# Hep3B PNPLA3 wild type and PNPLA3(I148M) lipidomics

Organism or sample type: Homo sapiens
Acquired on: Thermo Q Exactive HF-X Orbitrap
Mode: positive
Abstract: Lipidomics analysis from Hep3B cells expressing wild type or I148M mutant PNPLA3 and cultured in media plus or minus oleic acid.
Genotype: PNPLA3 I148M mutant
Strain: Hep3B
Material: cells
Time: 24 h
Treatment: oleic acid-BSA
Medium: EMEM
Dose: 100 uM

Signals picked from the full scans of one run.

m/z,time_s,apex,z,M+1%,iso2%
1022.6613,528,1.3e6,1,58,25
736.4900,529,3.2e6,1,43,11
874.5426,530,7.4e5,1,47,15
597.4874,530,6.2e5,1,41,-
657.5924,531,5.0e6,1,47,13
800.5192,531,2.1e6,1,50,-
637.6239,531,1.3e6,-,-,-
674.6193,531,8.0e5,-,-,-
640.5853,532,6.5e5,-,-,-
760.5835,533,4.9e6,1,43,-
732.5516,533,4.2e6,1,43,-
706.5373,533,1.8e6,1,38,-
758.5686,533,1.5e6,-,-,-
786.5997,533,1.2e6,-,-,-
227.0702,533,1.1e6,-,-,-
774.5628,533,7.7e5,-,-,-
285.2421,533,6.5e5,-,-,-
738.5297,535,8.4e5,1,46,-
854.5691,535,7.7e5,-,-,-
728.5215,537,6.0e6,1,44,-
866.5899,537,1.8e6,1,48,21
865.4957,537,1.4e6,1,46,-
781.5456,537,1.2e6,1,15,-
860.6091,537,1.1e6,1,54,24
882.5897,537,8.3e5,1,56,-
713.4976,537,6.9e5,1,49,-
726.5058,537,6.0e5,1,52,-
900.5587,537,4.6e6,1,58,16
623.5027,537,3.8e6,1,40,15
803.5208,537,3.4e6,1,36,8
702.5058,537,3.3e6,1,42,-
750.5634,537,2.5e6,1,44,14
878.5688,537,1.6e6,1,67,21
1659.0846,537,1.5e6,1,91,62
859.4823,537,1.5e6,1,47,23
883.5326,537,1.4e6,1,54,15
1496.0681,537,1.2e6,1,91,47
649.5183,537,1.1e6,1,50,-
712.5263,537,1.0e6,-,-,-
1518.0507,537,6.5e5,1,79,26
865.5693,537,6.2e5,-,-,-
697.5248,538,7.2e6,1,41,11
490.4614,538,6.4e5,1,36,-
722.5325,539,1.1e6,-,-,-
530.4542,539,6.1e5,-,-,-
782.4965,541,1.2e6,1,43,16
772.5483,544,7.1e5,1,48,-
674.6196,547,6.8e5,-,-,-
657.5922,548,4.2e6,1,48,13
639.5822,548,1.2e6,1,45,13
776.5779,548,1.2e6,1,52,-
702.6506,548,8.5e5,1,40,-
679.5751,548,7.9e5,1,50,-
808.5124,548,1.9e6,1,55,16
762.5065,549,1.0e6,-,-,-
680.5128,550,7.4e6,1,17,2
690.5053,551,9.4e5,-,-,-
864.5736,551,6.9e5,-,-,-
1153.7193,552,1.0e6,1,67,35
696.1579,552,6.3e5,-,-,-
716.4627,552,6.2e5,-,-,-
311.2577,553,6.4e6,1,19,-
700.4884,553,5.3e6,1,37,-
637.6241,553,1.2e6,1,39,-
798.5672,553,1.0e6,1,57,-
707.0223,553,7.0e5,-,-,-
747.5165,554,3.7e6,1,42,10
769.4989,554,1.3e6,1,44,-
739.5137,554,9.6e5,1,63,23
814.5586,556,5.2e6,1,49,-
361.2732,556,2.7e6,1,19,-
797.5314,556,1.5e6,1,45,-
736.4905,557,8.1e6,1,47,13
683.6083,557,2.6e6,1,46,-
819.5135,557,7.7e5,-,-,-
824.5817,557,1.1e6,1,57,-
659.5125,558,1.0e6,1,30,-
766.5377,559,4.8e6,1,48,13
854.5686,559,4.5e6,1,52,18
780.5285,559,3.8e6,1,48,19
700.5713,559,1.4e6,-,-,-
682.5612,559,1.3e6,1,30,-
1010.6617,561,9.4e5,1,63,-
840.5739,562,4.6e6,1,51,16
387.2889,563,2.1e6,1,30,-
823.5467,563,1.2e6,1,46,-
634.4795,563,7.9e5,-,-,-
845.5299,563,6.7e5,1,47,-
337.2733,565,6.8e6,1,23,-
826.5348,565,4.5e6,1,55,16
900.5596,565,3.1e6,1,53,21
623.5024,565,2.1e6,1,59,14
942.5816,565,1.1e6,1,45,-
883.5325,565,1.1e6,1,44,-
848.5889,565,7.2e5,-,-,-
621.4867,565,7.0e5,-,-,-
812.5233,565,6.3e5,1,61,-
773.5317,567,4.1e6,1,42,14
795.5150,567,1.7e6,1,51,-
784.4862,567,7.7e5,-,-,-
748.5532,567,1.9e6,1,53,-
880.5855,567,1.3e6,1,51,-
363.2890,567,7.6e5,-,-,-
708.5324,567,7.3e5,-,-,-
698.5562,568,1.6e6,1,38,-
874.5571,568,1.3e6,1,61,-
816.5736,568,1.2e6,1,51,-
720.5364,568,1.2e6,1,36,-
699.0870,568,1.2e6,-,-,-
710.0213,568,1.1e6,-,-,-
650.5117,568,6.8e5,-,-,-
716.5211,569,2.1e6,1,52,-
1408.0370,569,7.4e5,1,86,-
704.6175,569,6.6e5,-,-,-
727.5731,570,2.2e6,1,49,15
705.5831,570,6.8e5,-,-,-
214.3968,570,6.6e5,-,-,-
776.5184,571,2.1e6,1,49,-
742.4772,571,1.9e6,1,43,-
794.4922,572,9.0e5,-,-,-
704.4492,573,1.6e6,1,47,-
926.5742,574,5.2e6,1,56,17
649.5181,574,3.0e6,1,47,16
909.5466,574,1.6e6,1,46,-
931.5287,574,7.4e5,-,-,-
677.5587,575,3.6e6,1,45,-
750.5066,575,1.9e6,1,52,-
608.4642,575,1.2e6,1,41,-
708.4791,575,8.1e5,1,37,-
704.5788,576,1.6e6,-,-,-
830.4964,576,9.5e5,1,70,-
700.5258,576,6.1e5,-,-,-
712.4906,577,4.0e6,1,52,12
566.4183,577,1.0e6,1,37,-
662.4747,578,1.5e6,1,40,-
743.5403,580,7.7e5,-,-,-
830.5688,581,7.1e6,1,57,15
731.6004,581,9.7e5,-,-,-
820.5082,582,7.3e5,1,56,-
924.2687,583,7.2e5,1,84,109
856.5106,584,9.7e5,1,70,-
888.4953,584,6.2e5,-,-,-
742.5373,584,1.6e6,-,-,-
802.5349,585,6.7e6,1,48,-
766.5951,585,7.8e5,-,-,-
369.3511,585,6.5e5,-,-,-
722.5894,585,6.4e5,-,-,-
774.5718,586,2.4e6,-,-,-
1040.6725,586,2.0e6,1,59,23
818.5076,586,1.0e6,1,50,-
1589.0625,586,7.7e5,1,103,57
711.5404,587,8.2e6,1,46,10
859.5326,587,7.0e6,1,56,17
1227.7560,587,5.3e6,1,67,27
788.5217,587,5.1e6,1,52,11
881.5146,587,2.7e6,1,37,-
1249.7378,587,2.5e6,1,57,26
523.4717,587,1.4e6,-,-,-
1510.0825,587,1.1e6,1,80,-
780.4698,587,7.5e5,-,-,-
784.5669,587,6.8e5,-,-,-
798.5615,587,6.7e5,-,-,-
760.4874,587,6.6e5,1,55,-
768.4930,588,2.7e6,1,55,20
724.7976,588,2.1e6,-,-,-
1244.7831,588,2.1e6,1,80,37
736.3454,588,2.0e6,-,-,-
778.5600,588,2.0e6,1,52,-
1460.0685,588,1.5e6,1,88,46
750.5628,588,1.4e6,1,53,-
597.4879,588,1.4e6,1,45,-
721.5861,588,1.2e6,-,-,-
761.5338,588,1.0e6,1,52,-
736.5463,588,9.6e5,1,44,-
725.7899,588,9.5e5,-,-,-
737.3601,588,8.4e5,-,-,-
1468.0372,588,8.0e5,1,71,-
694.8828,588,7.8e5,-,-,-
684.2953,588,6.5e5,-,-,-
774.2176,588,6.0e5,-,-,-
325.2733,589,1.6e6,1,23,-
775.5761,589,1.4e6,-,-,-
688.4909,590,4.0e6,1,43,17
730.5967,590,2.3e6,-,-,-
857.5886,590,1.9e6,1,45,-
799.5487,590,1.1e6,-,-,-
730.6363,590,1.0e6,-,-,-
821.5286,590,6.1e5,-,-,-
840.5734,591,6.2e6,1,52,13
816.5735,591,3.5e6,1,42,-
363.2890,591,1.9e6,1,31,-
689.4925,591,1.7e6,-,-,-
823.5484,591,1.7e6,-,-,-
340.2923,591,1.6e6,-,-,-
731.4643,591,1.3e6,-,-,-
838.5573,591,1.0e6,-,-,-
730.1822,591,7.3e5,-,-,-
1623.0570,591,5.9e5,1,89,-
387.2888,592,2.2e6,1,25,-
826.5931,592,7.6e5,1,62,-
852.5593,593,7.1e6,1,42,15
856.5847,593,3.4e6,-,-,-
1615.0793,593,1.9e6,1,83,52
214.3983,593,1.2e6,-,-,-
1770.0895,593,1.0e6,1,103,65
930.6029,593,8.6e5,1,72,-
549.4872,594,7.4e6,-,-,-
907.5301,594,6.2e6,1,51,21
1787.1166,594,3.9e6,1,121,69
923.4956,594,1.2e6,1,56,-
551.4943,594,7.3e5,-,-,-
929.5122,595,8.2e5,-,-,-
878.6211,595,6.9e5,-,-,-
792.5531,596,6.7e6,1,56,-
1669.0535,596,6.2e5,1,83,-
550.4909,597,3.2e6,-,-,-
721.5023,598,1.4e6,-,-,-
814.5351,598,8.0e5,-,-,-
720.4956,599,1.5e6,-,-,-
806.4962,599,1.0e6,1,55,-
928.5912,600,2.9e6,1,57,-
719.5704,600,2.4e6,1,43,-
651.5341,600,2.2e6,1,51,-
911.5655,600,1.1e6,1,50,-
746.6740,601,8.3e5,-,-,-
746.6619,602,8.7e5,-,-,-
714.5055,602,6.9e6,1,41,-
800.5895,602,8.2e5,-,-,-
861.5468,603,1.1e6,1,61,-
722.5693,603,8.5e5,-,-,-
794.5060,603,8.1e5,1,60,-
601.5183,604,4.0e6,1,46,14
878.5747,604,3.9e6,1,54,21
832.5102,604,2.0e6,1,56,-
818.5689,605,5.3e6,-,-,-
750.5075,605,4.1e6,1,48,-
738.5298,605,2.5e6,-,-,-
820.5739,605,7.5e5,-,-,-
536.5033,605,7.1e5,-,-,-
1621.0508,605,6.9e5,-,-,-
1510.0832,605,6.7e5,-,-,-
764.5463,606,4.0e6,1,41,-
686.5561,606,6.9e5,-,-,-
715.5738,607,5.9e6,1,41,9
780.6188,607,2.4e6,1,48,-
576.5062,608,4.4e6,-,-,-
819.5709,608,2.7e6,-,-,-
1536.0993,608,7.6e5,1,80,-
870.5223,608,6.1e5,-,-,-
824.5908,609,2.2e6,1,53,-
1560.1011,609,1.5e6,1,81,57
1590.0736,609,6.1e5,1,152,-
818.5083,610,3.0e6,1,50,21
702.5347,610,1.1e6,-,-,-
1041.7026,610,4.5e6,1,63,24
1046.6580,610,4.1e6,1,62,22
836.5443,610,4.1e6,1,52,18
834.5830,610,3.9e6,1,46,15
520.5084,610,2.7e6,1,35,-
774.2191,610,2.2e6,-,-,-
1006.6671,610,2.1e6,1,64,-
786.9659,610,2.0e6,-,-,-
787.9810,610,1.1e6,-,-,-
775.2103,610,9.9e5,-,-,-
803.0367,610,8.0e5,-,-,-
1065.7046,610,7.2e5,-,-,-
780.1545,610,6.7e5,-,-,-
883.6029,611,7.8e5,-,-,-
776.5214,613,6.7e6,1,40,-
747.5169,613,1.6e6,1,48,-
831.5621,613,7.5e5,-,-,-
338.3413,613,6.0e5,-,-,-
814.5600,614,3.5e6,1,46,-
1586.1139,614,1.4e6,1,93,50
577.5112,614,9.7e5,-,-,-
1612.1314,614,6.9e5,1,123,-
896.5401,614,6.3e5,-,-,-
524.5039,615,1.2e6,1,40,-
790.5340,615,1.2e6,1,58,-
201.6384,615,6.2e5,-,-,-
844.5259,616,2.1e6,1,53,30
1518.0518,616,2.0e6,1,71,-
850.6048,616,1.6e6,1,60,-
813.3041,616,1.0e6,-,-,-
799.9159,616,1.0e6,-,-,-
890.5763,616,7.9e5,-,-,-
1456.0353,616,7.4e5,-,-,-
806.1460,616,6.1e5,-,-,-
814.3200,616,5.9e5,-,-,-
786.5296,617,6.7e6,1,62,-
847.6017,617,3.2e6,1,42,-
1544.0691,617,3.0e6,1,80,-
842.5888,617,2.6e6,1,56,-
760.4838,617,1.9e6,1,62,-
1476.0053,617,1.6e6,1,82,58
597.4874,618,6.0e6,1,48,-
570.5465,618,4.0e6,1,34,-
389.3046,618,1.2e6,-,-,-
824.5427,618,1.0e6,1,59,-
341.3049,618,7.5e5,-,-,-
1556.0933,618,6.9e5,-,-,-
1468.0387,618,6.8e5,1,56,-
689.5264,618,5.9e5,-,-,-
840.5762,619,1.4e6,1,65,-
385.2733,619,8.0e5,-,-,-
664.5266,619,3.3e6,1,41,-
866.5898,619,2.3e6,1,40,-
1502.0199,619,2.1e6,1,127,55
708.5512,619,1.1e6,-,-,-
1494.0572,619,9.5e5,-,-,-
849.5615,619,7.1e5,-,-,-
730.6812,620,2.7e6,-,-,-
367.3204,620,9.2e5,-,-,-
1570.0837,621,2.1e6,1,93,-
676.4901,621,8.0e5,-,-,-
1484.0590,621,6.3e5,-,-,-
878.5738,622,3.3e6,1,47,-
214.3945,622,1.2e6,-,-,-
1495.0572,622,8.8e5,-,-,-
1508.0682,622,6.4e5,-,-,-
808.4846,622,6.3e5,-,-,-
749.5326,623,6.7e6,1,49,16
770.7384,623,1.6e6,-,-,-
758.3800,623,1.5e6,-,-,-
771.5146,623,1.3e6,1,57,-
861.5462,623,1.2e6,1,58,-
802.4725,623,8.8e5,1,47,-
1551.0261,623,7.7e5,-,-,-
771.7517,623,7.0e5,-,-,-
759.3725,623,6.7e5,-,-,-
1528.0368,624,7.6e6,1,109,52
786.4992,624,6.1e6,1,41,-
601.5184,624,5.3e6,1,44,-
707.6054,624,2.8e6,1,48,-
1513.0451,624,1.8e6,1,85,58
1546.0786,624,1.7e6,1,52,26
1521.0754,624,1.5e6,1,42,-
669.6202,624,1.3e6,-,-,-
1482.0510,624,1.1e6,1,103,-
788.5163,624,7.0e5,-,-,-
1539.0623,625,4.3e6,1,110,60
1050.6933,625,1.6e6,1,65,-
574.4462,625,8.2e5,1,55,-
696.4952,625,6.9e5,-,-,-
1561.0432,625,6.2e5,-,-,-
822.5272,626,2.9e6,1,48,-
1649.0630,626,8.5e5,1,87,96
1509.0694,626,6.6e5,-,-,-
773.5279,626,6.3e5,-,-,-
702.6506,627,7.3e6,-,-,-
492.4769,627,5.3e6,1,35,-
510.4876,627,4.6e6,1,39,-
885.5479,627,3.7e6,1,55,-
790.5609,627,2.9e6,1,48,-
214.3917,627,9.2e5,-,-,-
907.5309,627,7.6e5,-,-,-
666.6582,627,4.7e6,-,-,-
726.5057,627,2.7e6,1,57,-
532.4698,627,2.0e6,1,37,-
691.5741,627,1.8e6,1,56,-
1582.1106,627,9.9e5,-,-,-
1562.0441,627,6.6e5,-,-,-
1677.1175,627,6.3e5,-,-,-
731.6861,628,1.7e6,1,26,-
844.6138,628,9.2e5,1,51,-
727.6702,628,9.1e5,1,65,-
1493.0797,628,8.8e5,-,-,-
384.3254,628,8.5e5,-,-,-
866.5766,628,8.2e5,-,-,-
816.5510,628,7.7e5,-,-,-
1555.0911,628,7.5e5,-,-,-
862.6244,629,6.8e6,1,52,17
729.6609,629,3.9e6,-,-,-
884.6064,629,1.5e6,-,-,-
688.6334,629,1.1e6,-,-,-
882.6006,629,1.1e6,-,-,-
820.5166,629,7.7e5,-,-,-
743.6758,629,7.6e5,-,-,-
887.5627,630,4.5e6,1,48,17
755.5567,630,2.9e6,-,-,-
813.4966,630,1.7e6,-,-,-
667.6605,630,1.2e6,-,-,-
589.5189,630,1.0e6,-,-,-
909.5445,630,9.6e5,-,-,-
386.3409,630,8.0e5,-,-,-
647.6448,630,7.6e5,-,-,-
1583.1149,630,6.5e5,-,-,-
1559.1146,630,6.1e5,-,-,-
734.5679,631,1.4e6,-,-,-
1581.1067,631,1.0e6,-,-,-
1679.1283,631,1.0e6,1,94,-
1505.0804,631,9.2e5,-,-,-
690.5411,632,1.9e6,1,51,-
820.6042,632,1.9e6,-,-,-
1572.0781,632,1.6e6,-,-,-
1557.1068,632,1.3e6,-,-,-
1531.0953,632,1.1e6,1,96,68
928.5909,632,9.2e5,-,-,-
868.6052,632,8.6e5,1,70,-
247.2416,632,7.9e5,-,-,-
